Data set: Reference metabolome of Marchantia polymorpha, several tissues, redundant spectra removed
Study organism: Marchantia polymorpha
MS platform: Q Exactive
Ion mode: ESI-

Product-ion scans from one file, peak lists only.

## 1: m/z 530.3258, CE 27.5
m/z 57.033;0.04 59.012;0.05 83.012;0.46 100.907;0.03 111.853;0.03 157.050;0.21 175.061;0.06 198.875;0.04 267.237;0.04 277.218;1.00 435.275;0.63 480.337;0.07

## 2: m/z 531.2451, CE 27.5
m/z 57.033;0.73 59.012;1.00 71.012;0.24 73.028;0.07 83.012;0.03 85.028;0.07 89.023;0.18 96.959;0.03 99.007;0.03 99.044;0.87 101.023;0.38 113.023;0.14 119.034;0.07 125.023;0.33 143.034;0.05 161.045;0.11 283.061;0.03 317.161;0.25 359.171;0.04 387.203;0.03 429.217;0.02 531.246;0.21

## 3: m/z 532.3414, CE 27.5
m/z 55.018;0.02 57.033;0.03 59.012;0.03 61.987;0.01 73.028;0.03 83.012;0.58 89.023;0.01 91.039;0.01 101.023;0.01 120.982;0.01 152.994;0.01 157.050;0.06 175.060;0.04 189.086;0.01 202.108;0.01 279.233;1.00 280.235;0.01 359.388;0.01 401.391;0.02 437.291;0.65 473.269;0.04 482.348;0.07

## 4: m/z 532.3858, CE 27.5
m/z 57.033;0.03 59.012;1.00 73.028;0.01 83.012;0.12 91.039;0.02 101.023;0.04 157.049;0.09 175.060;0.15 193.071;0.03 218.946;0.01 255.233;0.59 256.236;0.02 413.291;0.07 431.302;0.43 432.304;0.01 458.349;0.01 473.312;0.06

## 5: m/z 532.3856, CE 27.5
m/z 55.017;0.01 57.033;0.01 59.012;1.00 59.947;0.01 61.987;0.01 73.028;0.02 83.012;0.11 91.039;0.04 101.023;0.03 119.034;0.02 157.050;0.02 175.060;0.05 193.072;0.06 218.950;0.01 255.233;0.49 413.291;0.07 431.302;0.45 432.307;0.02 434.939;0.01 458.348;0.04 469.792;0.01 473.314;0.08

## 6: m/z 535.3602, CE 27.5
m/z 59.012;0.09 60.016;0.01 61.017;0.01 61.987;1.00 83.012;0.01 255.233;0.02 256.237;0.02 257.240;0.01 433.308;0.02 434.309;0.02

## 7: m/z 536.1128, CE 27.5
m/z 74.006;0.09 74.023;0.09 82.028;0.09 86.023;0.12 97.039;0.09 99.055;0.10 100.003;0.11 127.050;0.12 128.034;0.88 135.055;0.08 143.045;0.22 151.050;0.09 153.066;0.26 160.006;0.19 179.045;0.12 197.056;0.13 254.078;0.15 452.146;0.08 470.153;0.31 502.125;0.12 518.100;0.09 536.113;1.00

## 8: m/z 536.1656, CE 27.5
m/z 79.956;0.15 106.979;0.02 194.049;1.00 194.118;0.01 195.052;0.02

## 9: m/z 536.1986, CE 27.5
m/z 57.033;0.35 59.012;0.36 61.987;1.00 71.012;0.13 73.028;0.14 83.012;0.04 89.023;0.11 99.044;0.55 101.023;0.35 113.023;0.16 119.034;0.08 123.044;0.12 125.023;0.28 143.035;0.06 149.044;0.07 161.044;0.25 179.055;0.07 221.066;0.04 263.078;0.09 285.042;0.16 323.099;0.20 473.203;0.39

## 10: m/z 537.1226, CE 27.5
m/z 78.958;0.12 96.968;0.25 285.044;0.01 343.063;0.02 359.060;0.02 387.057;0.06 389.072;0.04 404.059;0.01 449.107;0.01 461.136;0.04 476.086;0.01 477.102;1.00 478.104;0.04 495.114;0.02 509.091;0.01 537.122;0.10

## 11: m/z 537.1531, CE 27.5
m/z 93.033;0.03 106.041;0.14 107.049;0.24 108.020;0.01 121.028;0.03 171.081;0.01 213.092;0.38 257.082;1.00 258.086;0.01 537.153;0.15

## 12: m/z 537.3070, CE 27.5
m/z 108.020;0.03 132.021;0.07 133.028;0.07 145.028;0.05 147.044;0.03 160.016;0.22 160.052;0.04 175.039;0.20 190.027;0.03 193.050;0.05 203.035;0.04 231.030;0.03 232.038;0.03 241.218;0.03 287.223;0.05 311.223;0.10 402.242;0.05 430.237;0.15 445.260;1.00 446.265;0.03 463.272;0.03 537.307;0.36

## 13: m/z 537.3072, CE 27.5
m/z 59.012;0.03 91.039;0.04 132.020;0.09 133.028;0.11 134.036;0.12 145.029;0.04 147.044;0.04 160.016;0.37 160.052;0.03 175.039;0.39 190.026;0.04 193.050;0.15 203.035;0.07 241.218;0.04 287.222;0.11 311.223;0.18 402.242;0.07 430.237;0.16 445.260;1.00 446.265;0.03 463.272;0.06 537.307;0.61

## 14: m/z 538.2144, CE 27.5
m/z 57.033;0.04 59.012;0.20 71.012;0.40 73.028;0.04 83.012;0.03 85.064;0.15 88.039;0.07 89.023;0.08 96.959;0.02 101.023;0.11 113.023;0.06 113.060;0.03 119.034;0.03 142.086;0.03 160.097;0.61 304.140;0.03 322.150;0.09 376.163;0.04 394.172;1.00 436.183;0.38 476.213;0.05 538.214;0.35

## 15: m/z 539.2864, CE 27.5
m/z 59.012;0.03 85.064;0.02 101.059;0.02 117.033;0.15 119.049;0.22 121.028;0.02 129.033;0.02 130.042;0.03 145.028;0.37 163.039;0.20 174.031;0.03 199.134;0.02 202.026;0.02 215.034;0.02 217.002;0.03 319.213;0.34 343.213;0.09 379.248;0.03 447.239;1.00 448.242;0.03 465.250;0.06 539.287;0.44

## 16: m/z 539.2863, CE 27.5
m/z 59.012;0.10 69.931;0.03 115.992;0.03 117.033;0.22 119.049;0.29 145.028;0.49 163.039;0.35 174.992;0.05 205.910;0.03 217.002;0.19 319.212;0.42 343.214;0.09 374.992;0.13 447.239;1.00 465.250;0.05 519.667;0.04 539.287;0.62

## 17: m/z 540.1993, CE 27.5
m/z 108.044;0.51 122.060;0.72 138.055;0.71 150.055;0.57 168.066;0.48 190.050;0.38 239.119;0.28 265.099;0.26 281.093;0.40 283.109;0.83 293.093;0.24 295.109;0.28 323.104;0.21 354.122;0.37 416.162;0.68 446.173;0.55 460.151;0.33 478.162;0.25 490.162;0.85 508.172;1.00 522.188;0.51 540.199;0.91

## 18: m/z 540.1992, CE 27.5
m/z 87.007;0.43 88.003;0.10 108.044;0.14 120.044;0.82 122.060;0.18 132.044;0.14 138.055;0.22 150.055;0.55 168.066;0.27 190.050;0.18 239.119;0.30 281.094;0.09 283.109;1.00 295.109;0.16 434.172;0.11 446.173;0.39 464.183;0.24 478.160;0.25 490.162;0.87 508.173;0.91 522.188;0.13 540.200;0.16

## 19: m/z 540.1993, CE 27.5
m/z 106.065;0.07 116.049;0.09 122.060;0.05 132.044;0.07 134.060;0.55 138.055;0.19 152.071;1.00 160.039;0.40 164.071;0.07 190.050;0.19 192.066;0.91 325.120;0.32 337.121;0.07 339.136;0.12 355.129;0.07 357.146;0.59 446.172;0.09 464.182;0.12 490.162;0.20 508.173;0.16 522.186;0.11 540.196;0.09

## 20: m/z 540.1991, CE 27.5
m/z 106.065;0.07 116.049;0.09 122.060;0.07 132.044;0.10 134.060;0.50 138.055;0.16 152.071;1.00 160.039;0.43 164.071;0.07 190.050;0.16 192.066;0.79 325.119;0.54 337.119;0.06 339.135;0.05 355.131;0.08 357.146;0.54 446.172;0.08 464.183;0.10 490.162;0.14 508.172;0.07 522.189;0.08 540.197;0.05

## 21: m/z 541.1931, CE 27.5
m/z 57.033;1.00 59.012;0.63 71.012;0.27 73.028;0.13 83.012;0.22 85.028;0.12 89.023;0.24 99.044;0.91 101.023;0.57 113.023;0.18 119.034;0.09 121.065;0.15 125.023;0.53 133.065;0.13 137.060;0.10 161.060;0.09 217.086;0.19 235.098;0.17 379.140;0.86 397.151;0.96 439.161;0.55 479.192;0.12

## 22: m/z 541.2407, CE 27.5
m/z 61.987;1.00 96.959;0.04 162.055;0.02 478.249;0.02

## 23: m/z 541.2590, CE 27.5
m/z 82.028;0.02 84.044;0.02 86.023;0.12 88.039;0.02 120.011;0.15 121.029;0.01 127.050;0.02 127.086;0.14 128.034;1.00 132.008;0.01 153.066;0.07 171.077;0.37 197.237;0.01 215.067;0.04 231.043;0.10 249.055;0.50 250.057;0.02 291.197;0.05 296.125;0.02 347.316;0.02 412.216;0.03 541.259;0.03

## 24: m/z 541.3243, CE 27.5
m/z 59.012;0.01 60.992;0.11 87.007;0.03 88.003;0.03 88.039;0.02 88.987;1.00 89.023;0.14 96.959;0.02 120.044;0.01 138.055;0.01 150.055;0.01 283.109;0.02 284.112;0.02 447.177;0.01 449.316;0.01 465.183;0.01 479.167;0.01 491.165;0.03 509.175;0.02

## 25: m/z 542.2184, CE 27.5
m/z 58.028;0.05 61.987;0.04 74.023;0.12 86.023;0.06 96.959;0.11 99.055;0.14 128.034;0.42 135.055;0.04 143.045;0.55 146.045;0.05 153.066;0.05 160.006;0.18 167.045;0.05 177.033;0.06 179.045;0.14 210.088;0.09 254.077;0.15 272.089;0.28 288.066;0.11 306.077;1.00 307.083;0.04 542.219;0.07

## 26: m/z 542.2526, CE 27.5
m/z 78.958;0.44 96.968;0.05 150.980;0.01 152.947;0.01 152.995;1.00 171.006;0.04 455.221;0.16 542.252;0.03

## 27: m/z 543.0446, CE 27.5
m/z 79.956;0.02 96.934;0.01 96.959;1.00 269.046;0.02

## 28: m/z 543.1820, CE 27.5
m/z 93.033;0.03 119.049;0.03 121.028;0.15 197.060;0.01 226.063;0.01 299.070;0.01 301.087;0.01 312.081;0.01 313.087;0.02 314.096;0.01 316.074;0.01 329.083;0.01 330.088;0.01 332.105;0.02 346.085;0.01 419.129;0.01 439.154;0.01 461.137;0.15 507.118;0.02 512.537;0.01 525.171;0.10 543.182;1.00

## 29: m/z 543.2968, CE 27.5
m/z 59.012;1.00

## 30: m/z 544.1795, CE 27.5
m/z 70.028;0.02 71.049;0.03 87.055;0.02 96.959;0.01 113.035;0.02 117.033;0.15 119.049;0.04 120.011;0.01 130.032;0.02 145.028;1.00 146.032;0.01 146.081;0.20 163.039;0.02 173.038;0.02 217.119;0.05 222.059;0.03 240.091;0.01 266.050;0.01 267.115;0.01 277.123;0.18 423.160;0.33 450.167;0.01

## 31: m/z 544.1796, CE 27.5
m/z 70.028;0.02 71.049;0.03 87.055;0.01 96.959;0.01 113.034;0.03 117.033;0.16 119.049;0.04 120.011;0.01 124.039;0.01 130.032;0.03 145.028;1.00 145.076;0.01 146.032;0.01 146.081;0.20 147.058;0.01 163.039;0.02 173.038;0.02 217.119;0.05 222.059;0.04 277.123;0.18 423.160;0.31

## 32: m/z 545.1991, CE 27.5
m/z 59.012;0.38 71.012;0.27 72.008;0.04 72.991;0.01 74.023;0.07 85.028;0.05 89.023;0.48 96.959;0.08 98.954;0.08 101.023;0.17 113.023;0.13 116.049;0.21 119.034;0.17 131.034;0.03 142.065;0.07 143.034;0.04 159.092;0.04 161.045;0.05 179.055;0.24 203.082;0.36 340.998;0.02 341.109;1.00

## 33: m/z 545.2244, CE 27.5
m/z 57.033;0.93 59.012;0.88 71.012;0.16 73.028;0.09 81.033;0.02 83.012;0.05 85.028;0.09 87.007;0.01 89.023;0.02 95.012;0.01 99.008;0.03 99.044;1.00 101.023;0.42 113.023;0.09 125.023;0.28 143.034;0.05 159.029;0.02 161.045;0.07 401.182;0.23 443.192;0.07 483.222;0.02 545.224;0.21

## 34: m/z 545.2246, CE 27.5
m/z 57.033;0.48 59.012;1.00 71.012;0.33 73.028;0.22 83.013;0.08 85.028;0.12 89.023;0.42 96.959;0.16 99.044;0.52 101.023;0.54 113.023;0.25 119.034;0.18 125.023;0.27 139.075;0.29 161.045;0.14 313.130;0.24 331.140;0.73 373.150;0.26 383.171;0.11 401.181;0.21 413.182;0.08 545.225;0.32

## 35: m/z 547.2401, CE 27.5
m/z 57.033;0.62 59.012;0.50 71.012;0.21 73.028;0.29 85.028;0.07 89.023;0.17 96.959;0.10 99.044;0.53 101.023;0.43 113.023;0.12 119.034;0.09 123.044;0.13 125.023;0.24 143.034;0.09 161.045;0.11 179.056;0.06 189.092;0.05 205.123;1.00 385.187;0.24 403.197;0.05 427.198;0.11 547.240;0.51

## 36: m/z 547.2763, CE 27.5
m/z 59.012;0.18 71.012;0.19 73.028;0.04 83.012;0.04 85.028;0.05 87.007;0.03 89.023;0.05 101.023;0.04 113.023;0.04 261.222;0.04 279.233;0.13 297.243;0.50 305.213;0.02 323.222;0.09 341.232;0.15 441.287;0.02 450.073;0.02 459.297;0.06 485.275;0.16 503.286;0.12 529.266;0.49 547.276;1.00

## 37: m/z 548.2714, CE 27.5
m/z 59.012;0.01 61.987;1.00 249.187;0.01 250.189;0.02 251.193;0.01

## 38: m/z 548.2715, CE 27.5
m/z 59.012;0.01 61.987;1.00 249.186;0.02 250.189;0.03 251.192;0.02

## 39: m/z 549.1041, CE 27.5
m/z 77.038;0.01 121.028;1.00 121.062;0.01 165.018;0.50 181.065;0.03 197.060;0.03 225.056;0.01 313.072;0.02 357.062;0.01 417.097;0.02 505.114;0.02 549.104;0.25

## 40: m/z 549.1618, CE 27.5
m/z 59.012;0.24 71.012;0.15 89.023;0.27 97.999;0.17 99.007;0.29 101.023;0.13 108.020;0.09 109.028;0.13 113.023;0.09 119.034;0.14 147.044;1.00 148.052;0.15 151.039;0.16 159.044;0.21 164.047;0.25 227.071;0.12 235.061;0.59 268.074;0.49 283.098;0.73 298.121;0.52 299.129;0.47 549.161;0.21

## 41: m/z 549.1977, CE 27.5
m/z 57.033;0.24 59.012;0.05 71.012;0.03 73.028;0.02 89.023;0.02 99.044;0.11 101.023;0.10 106.041;0.02 113.023;0.01 121.028;0.33 122.036;0.05 123.044;0.01 125.023;0.05 161.044;0.04 228.056;0.01 228.079;0.21 243.103;1.00 244.106;0.03 405.155;0.09 447.165;0.02 513.233;0.03 549.196;0.02

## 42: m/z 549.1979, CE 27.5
m/z 57.033;0.28 59.012;0.02 71.012;0.01 85.028;0.01 99.044;0.22 101.023;0.08 108.020;0.01 121.028;0.22 122.036;0.13 125.023;0.14 161.044;0.02 228.079;0.03 242.095;0.07 243.102;1.00 244.106;0.03 257.082;0.01 269.119;0.01 387.145;0.06 405.156;0.02

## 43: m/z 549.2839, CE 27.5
m/z 58.955;0.04 92.927;0.22 126.904;1.00 440.286;0.07

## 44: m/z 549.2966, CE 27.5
m/z 78.958;0.01 79.956;0.02 96.959;1.00 96.983;0.02

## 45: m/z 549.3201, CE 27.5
m/z 59.012;0.17 61.987;0.01 147.080;0.01 148.089;0.03 149.096;0.01 151.112;0.02 161.097;0.01 163.112;0.05 165.128;0.24 189.128;0.03 191.144;0.11 219.175;0.10 227.145;0.01 245.155;0.04 263.165;1.00 264.168;0.02 285.148;0.04 486.182;0.01 549.320;0.50

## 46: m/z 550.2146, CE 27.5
m/z 57.033;0.26 59.012;0.24 61.987;1.00 71.012;0.09 73.028;0.11 83.012;0.04 85.028;0.02 89.023;0.05 99.044;0.35 101.023;0.22 113.023;0.05 119.034;0.04 123.044;0.07 125.023;0.16 131.034;0.01 141.055;0.02 143.034;0.04 149.044;0.03 161.045;0.08 179.056;0.01 221.066;0.04 487.219;0.25

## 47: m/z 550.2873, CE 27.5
m/z 59.013;0.02 61.987;1.00 251.203;0.02 252.206;0.04 253.208;0.02 254.211;0.01 266.000;0.01 306.181;0.01

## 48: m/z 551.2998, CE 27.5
m/z 51.007;0.62 51.807;0.62 56.503;0.61 57.823;0.69 60.275;0.62 74.645;0.72 79.325;0.68 90.852;0.87 150.731;0.98 200.229;0.89 298.576;1.00

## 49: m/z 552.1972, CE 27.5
m/z 57.033;0.36 59.012;0.42 61.987;1.00 71.012;0.14 73.028;0.16 99.044;0.46 101.023;0.33 120.044;0.42 125.023;0.30 150.055;0.21 188.071;0.25 253.098;0.15 293.093;0.12 295.109;0.52 307.109;0.14 458.172;0.37 476.183;0.36 489.198;0.42 490.160;0.17 502.162;0.49 520.173;0.52 552.200;0.14

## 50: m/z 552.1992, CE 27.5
m/z 88.987;0.31 120.044;0.66 122.060;0.18 134.060;0.17 138.055;0.19 150.055;0.34 168.065;0.18 188.071;0.39 225.103;0.17 253.098;0.32 293.093;0.20 295.109;0.72 307.109;0.23 446.171;0.17 458.173;0.68 476.186;0.35 490.163;0.25 502.163;1.00 520.173;0.45 522.187;0.20 534.189;0.34 552.199;0.41

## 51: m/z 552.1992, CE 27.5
m/z 108.044;0.19 120.044;0.74 122.060;0.16 134.060;0.19 138.055;0.22 150.055;0.35 152.071;0.13 168.065;0.21 188.071;0.55 225.103;0.15 253.098;0.33 277.098;0.14 293.093;0.22 295.109;0.86 307.108;0.29 446.173;0.22 458.173;0.78 476.182;0.60 490.162;0.30 502.162;0.95 520.173;1.00 552.200;0.30

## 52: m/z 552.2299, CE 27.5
m/z 57.033;0.22 59.012;0.17 61.987;1.00 71.012;0.05 73.028;0.05 83.012;0.02 85.028;0.01 89.023;0.04 99.044;0.29 101.023;0.15 113.023;0.03 119.034;0.02 123.044;0.04 125.023;0.10 143.034;0.03 149.044;0.02 161.044;0.05 179.056;0.01 221.067;0.02 387.204;0.01 489.234;0.23 490.240;0.01

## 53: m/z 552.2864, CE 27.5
m/z 54.948;0.02 59.012;0.12 78.958;0.24 152.995;0.05 168.043;0.04 171.191;0.02 221.014;0.02 224.069;0.10 242.081;0.04 253.217;0.75 277.217;1.00 478.293;0.20 502.294;0.75 502.365;0.04 503.298;0.04

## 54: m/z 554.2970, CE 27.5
m/z 61.987;1.00

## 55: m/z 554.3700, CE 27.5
m/z 59.012;0.67 61.987;0.02 73.028;0.02 78.958;0.04 83.012;0.06 91.039;0.02 96.959;0.02 101.023;0.03 119.034;0.02 130.087;0.02 157.050;0.02 175.061;0.04 193.072;0.05 242.080;0.03 277.217;0.26 277.246;0.02 279.233;1.00 280.237;0.03 435.278;0.05 453.286;0.27 495.300;0.06 504.310;0.30

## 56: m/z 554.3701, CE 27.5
m/z 57.033;0.04 59.012;1.00 73.028;0.01 78.958;0.02 83.012;0.14 89.023;0.01 91.039;0.03 96.959;0.01 101.023;0.05 157.050;0.10 175.060;0.17 193.071;0.04 277.217;0.54 279.233;0.05 301.218;0.02 435.275;0.08 453.286;0.49 454.294;0.01 480.337;0.02 495.298;0.06 504.309;0.04

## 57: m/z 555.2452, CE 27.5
m/z 57.033;1.00 59.012;0.92 71.012;0.44 73.028;0.59 83.013;0.13 85.028;0.08 89.023;0.35 99.044;0.94 101.023;0.90 113.023;0.31 119.034;0.16 123.044;0.34 125.023;0.47 128.035;0.08 131.034;0.07 149.045;0.10 161.044;0.40 163.011;0.07 179.056;0.19 231.139;0.82 534.479;0.08 555.249;0.28

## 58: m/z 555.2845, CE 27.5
m/z 61.987;0.28 71.012;0.04 73.028;0.02 78.984;0.07 79.956;0.06 80.964;0.50 87.007;0.04 94.979;0.10 101.023;0.02 122.975;0.04 125.023;0.02 134.974;0.05 148.990;0.03 152.985;0.04 164.985;0.11 206.997;0.03 225.007;0.18 255.232;0.04 299.046;0.02 391.199;0.02 458.482;0.02 555.284;1.00

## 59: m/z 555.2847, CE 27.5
m/z 71.012;0.06 73.028;0.02 78.984;0.05 79.956;0.08 80.964;0.57 85.028;0.02 87.007;0.02 94.979;0.15 101.023;0.02 106.980;0.02 122.975;0.05 125.023;0.03 134.975;0.04 148.990;0.06 152.985;0.06 164.985;0.09 182.996;0.02 206.996;0.03 225.007;0.14 255.233;0.04 299.044;0.03 555.285;1.00

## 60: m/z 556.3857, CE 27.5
m/z 55.017;0.01 57.033;0.02 59.012;1.00 73.028;0.04 80.964;0.02 83.012;0.14 91.039;0.04 101.023;0.04 119.034;0.02 144.080;0.01 157.049;0.02 175.060;0.07 193.071;0.07 279.233;0.47 280.238;0.01 303.236;0.01 437.291;0.08 455.302;0.46 456.306;0.02 461.293;0.01 482.349;0.02 497.313;0.07

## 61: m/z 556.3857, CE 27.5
m/z 57.033;0.02 59.012;1.00 79.956;0.03 80.964;0.18 83.012;0.15 85.028;0.02 87.008;0.02 91.039;0.03 94.979;0.04 96.959;0.02 101.023;0.04 157.050;0.09 164.985;0.02 175.060;0.15 193.072;0.02 225.007;0.04 256.236;0.02 279.233;0.63 437.292;0.09 455.302;0.53 456.307;0.03 497.314;0.06

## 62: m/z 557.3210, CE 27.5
m/z 59.012;0.04 61.987;1.00 78.958;0.03 255.233;0.09 256.236;0.08 257.239;0.05 258.242;0.02 281.250;0.01 282.253;0.01 480.307;0.02 481.315;0.01 482.316;0.06 483.318;0.04

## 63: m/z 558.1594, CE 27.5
m/z 107.049;0.02 121.028;0.09 122.018;0.02 123.008;0.01 123.997;0.01 136.015;0.02 137.005;0.03 151.992;0.02 197.060;0.02 224.048;0.02 225.056;0.02 226.063;0.01 227.072;0.02 242.059;0.01 258.034;0.02 409.146;0.01 437.140;0.04 471.127;1.00 472.131;0.02 558.159;0.03
